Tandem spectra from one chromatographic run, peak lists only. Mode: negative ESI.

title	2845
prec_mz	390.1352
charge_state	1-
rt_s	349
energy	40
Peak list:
79.0060: 33;
89.0657: 32;
101.1336: 38;
128.0363: 65;
143.0470: 55;
256.9909: 35;
259.8862: 35;
288.2781: 39;
296.0362: 39;
306.0770: 100;
364.4244: 35

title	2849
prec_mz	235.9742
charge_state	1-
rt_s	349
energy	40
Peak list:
59.0140: 100;
191.9847: 8;
235.9742: 5

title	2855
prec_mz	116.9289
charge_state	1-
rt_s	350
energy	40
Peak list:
99.9262: 34;
100.9263: 4;
116.9289: 100

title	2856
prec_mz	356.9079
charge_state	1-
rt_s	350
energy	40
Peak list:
55.7918: 75;
59.4593: 73;
74.1609: 77;
81.7240: 83;
302.2930: 100

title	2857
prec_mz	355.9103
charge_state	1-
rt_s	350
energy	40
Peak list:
52.1871: 68;
59.0141: 100;
75.4499: 63;
76.2164: 72;
121.5768: 65;
155.2671: 70;
181.2874: 71;
207.3996: 81;
316.8283: 77

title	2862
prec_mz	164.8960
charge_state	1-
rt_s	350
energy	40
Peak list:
52.9264: 5;
58.7041: 5;
59.7672: 5;
102.4362: 6;
123.0569: 6;
164.8962: 100

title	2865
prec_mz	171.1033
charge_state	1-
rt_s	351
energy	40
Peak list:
140.9000: 6;
171.1032: 100

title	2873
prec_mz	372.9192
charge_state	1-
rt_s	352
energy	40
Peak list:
59.0141: 100;
93.9194: 16;
115.9207: 30;
155.9413: 19;
236.9727: 24;
302.2957: 48

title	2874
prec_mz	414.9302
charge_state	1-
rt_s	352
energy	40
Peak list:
59.0140: 100;
65.0879: 48;
221.1447: 54;
350.3870: 61

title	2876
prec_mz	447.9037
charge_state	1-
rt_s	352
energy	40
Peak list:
52.0704: 86;
281.0587: 100;
354.0510: 78;
387.8827: 92

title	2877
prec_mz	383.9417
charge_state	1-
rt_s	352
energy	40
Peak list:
51.2079: 27;
59.0140: 100;
79.5708: 29;
101.5383: 32;
104.5472: 27;
235.9740: 36

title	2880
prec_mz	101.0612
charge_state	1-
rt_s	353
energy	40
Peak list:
59.9961: 4;
101.0611: 100

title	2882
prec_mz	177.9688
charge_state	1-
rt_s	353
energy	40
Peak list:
59.0141: 100;
90.9239: 4

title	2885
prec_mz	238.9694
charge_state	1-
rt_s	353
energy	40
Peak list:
59.0141: 100;
116.9290: 38;
142.9252: 7;
152.9328: 3;
176.8951: 5;
194.9068: 23;
195.9067: 3;
211.9457: 6;
220.9032: 6;
238.9691: 5

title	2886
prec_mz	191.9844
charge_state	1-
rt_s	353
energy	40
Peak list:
59.0141: 100;
107.9269: 7

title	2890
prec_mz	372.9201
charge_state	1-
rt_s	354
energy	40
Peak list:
59.0142: 100;
70.9463: 18;
195.8724: 21;
236.9738: 23;
302.2926: 32

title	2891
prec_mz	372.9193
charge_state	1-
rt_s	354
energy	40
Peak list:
59.0140: 100;
149.1156: 16;
168.8789: 17;
236.9748: 18

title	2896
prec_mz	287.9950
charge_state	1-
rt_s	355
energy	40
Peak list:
59.0141: 100;
72.9915: 8;
74.6142: 7;
94.7750: 8;
140.4329: 8;
171.3830: 9

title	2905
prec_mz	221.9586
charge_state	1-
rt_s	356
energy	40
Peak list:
59.0112: 14;
59.0141: 100;
79.0408: 11;
177.9681: 58

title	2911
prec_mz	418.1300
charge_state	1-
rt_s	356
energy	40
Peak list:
58.8106: 75;
86.3990: 81;
110.5942: 73;
111.9345: 80;
143.0467: 93;
144.2579: 79;
237.6077: 100;
310.5482: 73

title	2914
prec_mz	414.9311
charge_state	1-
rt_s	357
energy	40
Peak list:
59.0141: 100;
62.9739: 60;
68.9395: 64;
110.0718: 60;
135.0848: 73;
150.9660: 62;
177.1457: 65;
394.1685: 77

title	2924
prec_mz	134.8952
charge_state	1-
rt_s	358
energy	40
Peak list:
99.9263: 5;
100.9668: 1;
101.1295: 1;
130.1159: 1;
134.8951: 100

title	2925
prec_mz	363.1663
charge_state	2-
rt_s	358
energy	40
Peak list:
53.9781: 27;
58.5440: 23;
59.8458: 24;
60.7658: 22;
66.9278: 24;
76.3905: 30;
86.7398: 23;
89.1649: 22;
95.2963: 22;
96.0094: 26;
113.0364: 75;
171.4889: 24;
183.1172: 29;
302.2937: 100;
346.6821: 28;
407.9270: 26

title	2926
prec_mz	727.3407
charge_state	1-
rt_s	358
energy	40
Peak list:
83.0020: 85;
101.8672: 63;
147.8078: 75;
192.9381: 81;
258.2386: 100;
300.6736: 74

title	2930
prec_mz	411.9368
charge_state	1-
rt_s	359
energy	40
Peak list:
51.9099: 14;
59.0140: 100;
68.9532: 13;
174.1742: 13;
234.9758: 15;
235.9736: 42;
305.2703: 15

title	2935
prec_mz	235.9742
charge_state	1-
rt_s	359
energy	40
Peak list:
59.0140: 100;
191.9845: 9;
235.9740: 5

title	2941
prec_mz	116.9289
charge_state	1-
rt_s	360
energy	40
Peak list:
99.9261: 35;
100.9263: 4;
116.9289: 100

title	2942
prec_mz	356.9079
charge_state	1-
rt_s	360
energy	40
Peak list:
58.8966: 70;
59.0140: 100;
76.1087: 70;
177.9685: 70;
203.9907: 69;
302.2732: 79;
302.3080: 92

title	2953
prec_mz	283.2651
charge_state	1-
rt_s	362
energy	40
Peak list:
283.1873: 1;
283.2650: 100;
283.3025: 1;
283.3389: 1

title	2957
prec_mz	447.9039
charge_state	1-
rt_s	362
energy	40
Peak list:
59.0879: 62;
129.8951: 66;
150.1004: 80;
302.2723: 100;
302.3120: 88;
440.4953: 59

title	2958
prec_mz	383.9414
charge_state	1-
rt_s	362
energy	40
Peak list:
59.0142: 100;
66.9761: 25;
93.1105: 26;
235.9752: 45;
357.1177: 30

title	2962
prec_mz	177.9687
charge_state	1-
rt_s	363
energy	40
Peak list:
59.0141: 100;
90.9235: 4

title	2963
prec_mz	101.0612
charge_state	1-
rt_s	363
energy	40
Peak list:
99.9262: 100;
100.9262: 30;
100.9340: 30;
101.0612: 75

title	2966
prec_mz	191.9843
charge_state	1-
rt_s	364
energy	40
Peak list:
59.0140: 100;
107.9269: 5

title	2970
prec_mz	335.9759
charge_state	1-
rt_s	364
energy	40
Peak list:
59.0141: 46;
91.1183: 32;
101.1366: 45;
201.0258: 100;
209.8568: 45;
302.2787: 47

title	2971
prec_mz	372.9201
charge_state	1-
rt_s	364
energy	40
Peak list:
59.0140: 100;
81.9268: 19;
104.8562: 20;
236.9733: 20;
263.7938: 17;
285.9904: 19;
309.0360: 21

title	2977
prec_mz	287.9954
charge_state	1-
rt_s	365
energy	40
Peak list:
50.8534: 9;
59.0140: 100;
67.3942: 8;
84.1644: 8;
180.6617: 9

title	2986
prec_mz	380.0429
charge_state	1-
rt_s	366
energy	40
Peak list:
55.0516: 34;
68.2819: 29;
157.0762: 37;
209.2840: 31;
320.0208: 100

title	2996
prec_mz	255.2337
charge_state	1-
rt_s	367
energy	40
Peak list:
63.8078: 1;
255.2338: 100

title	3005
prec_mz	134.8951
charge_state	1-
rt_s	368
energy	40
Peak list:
99.9261: 4;
134.8951: 100

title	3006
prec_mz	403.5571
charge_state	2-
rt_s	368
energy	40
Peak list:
63.5175: 15;
64.2080: 15;
78.9594: 100;
99.0006: 16;
119.2279: 14;
129.9332: 14;
134.0478: 30;
163.0751: 17;
165.3803: 15;
638.0621: 18

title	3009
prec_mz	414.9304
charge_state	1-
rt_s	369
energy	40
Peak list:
74.4076: 99;
204.9947: 100

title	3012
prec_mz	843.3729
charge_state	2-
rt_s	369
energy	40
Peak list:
121.3183: 76;
126.5485: 75;
253.3292: 76;
329.1249: 100;
418.4673: 86;
546.7965: 91

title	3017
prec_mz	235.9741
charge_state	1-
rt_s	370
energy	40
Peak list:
59.0140: 100;
191.9845: 9;
208.9509: 3;
235.9742: 6

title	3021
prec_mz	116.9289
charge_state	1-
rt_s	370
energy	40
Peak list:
99.9262: 34;
100.9262: 4;
116.9290: 100

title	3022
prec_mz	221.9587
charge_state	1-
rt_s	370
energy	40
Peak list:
54.8918: 11;
59.0141: 100;
93.0073: 11;
177.9691: 55

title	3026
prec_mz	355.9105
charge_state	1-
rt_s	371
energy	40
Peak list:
51.1065: 81;
144.1888: 100;
223.2821: 89

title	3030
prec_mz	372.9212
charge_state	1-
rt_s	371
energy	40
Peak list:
59.0141: 100;
101.1236: 21;
115.9202: 19;
206.9374: 23;
236.9760: 21;
238.9694: 22;
269.8576: 20

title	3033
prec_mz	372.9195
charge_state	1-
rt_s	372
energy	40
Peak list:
59.0141: 100;
80.6407: 16;
82.8209: 18;
132.3290: 20

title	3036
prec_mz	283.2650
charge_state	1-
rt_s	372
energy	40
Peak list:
116.9289: 1;
283.2650: 100

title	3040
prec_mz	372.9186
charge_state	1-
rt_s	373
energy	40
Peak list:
59.0140: 100;
83.0140: 25;
172.8716: 26;
234.9767: 32;
236.9737: 34;
313.1334: 27

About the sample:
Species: Mus musculus
Mass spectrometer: Thermo Q Exactive HF hybrid Orbitrap
Run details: genotype: Shank3b knockout; material: anterior cingulate cortex; chromatography: Reversed phase; Thermo Hypersil GOLD aQ (100 x 2.1mm,1.9um)
Dataset: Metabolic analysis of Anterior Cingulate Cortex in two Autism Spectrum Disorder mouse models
